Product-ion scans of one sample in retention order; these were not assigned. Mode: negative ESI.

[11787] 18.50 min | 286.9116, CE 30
vs, above 50% of base peak | 232.9244

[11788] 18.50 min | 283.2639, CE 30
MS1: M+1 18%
w, below 5% | 201.0247
vs, above 50% of base peak | 283.2641

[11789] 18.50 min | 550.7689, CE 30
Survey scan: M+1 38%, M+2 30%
w, below 5% | 54.9832,85.9011,125.8510,415.8227,508.8104
m, 5-20% | 274.8808
vs, above 50% of base peak | 532.7581,550.7693

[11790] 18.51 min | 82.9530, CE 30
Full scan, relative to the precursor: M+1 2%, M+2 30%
w, below 5% | 66.9581
vs, above 50% of base peak | 82.9530

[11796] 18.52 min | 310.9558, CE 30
vs, above 50% of base peak | 274.8808,292.8914

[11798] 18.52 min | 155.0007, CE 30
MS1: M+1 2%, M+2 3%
vs, above 50% of base peak | 59.0127

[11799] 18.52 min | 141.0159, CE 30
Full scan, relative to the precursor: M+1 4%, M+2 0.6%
s, 20-50% | 70.3065,77.5101,88.9855,95.6941,127.8207
vs, above 50% of base peak | 59.0128

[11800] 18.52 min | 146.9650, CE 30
m, 5-20% | 56.3826,56.7652,63.9995,107.2787
vs, above 50% of base peak | 61.9872

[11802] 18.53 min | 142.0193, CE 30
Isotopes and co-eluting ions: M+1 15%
s, 20-50% | 60.0160,127.8469
vs, above 50% of base peak | 59.0128

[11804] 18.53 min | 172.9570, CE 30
m, 5-20% | 172.9571
vs, above 50% of base peak | 154.9465

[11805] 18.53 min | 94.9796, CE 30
s, 20-50% | 94.9796
vs, above 50% of base peak | 76.9689

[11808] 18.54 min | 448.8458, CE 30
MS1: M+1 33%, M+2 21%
vs, above 50% of base peak | 412.8249

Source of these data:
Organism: Mus musculus
Instrument: Thermo Q Exactive HF-X Orbitrap
Study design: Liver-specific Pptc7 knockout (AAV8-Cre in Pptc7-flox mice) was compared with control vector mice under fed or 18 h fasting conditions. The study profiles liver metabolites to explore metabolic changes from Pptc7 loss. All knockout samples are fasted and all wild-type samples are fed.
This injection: extract: acetonitrile/methanol/water 4/4/2; treatment: fed (control); genotype: wild type; material: Liver; method: HILIC negative mode
Dataset: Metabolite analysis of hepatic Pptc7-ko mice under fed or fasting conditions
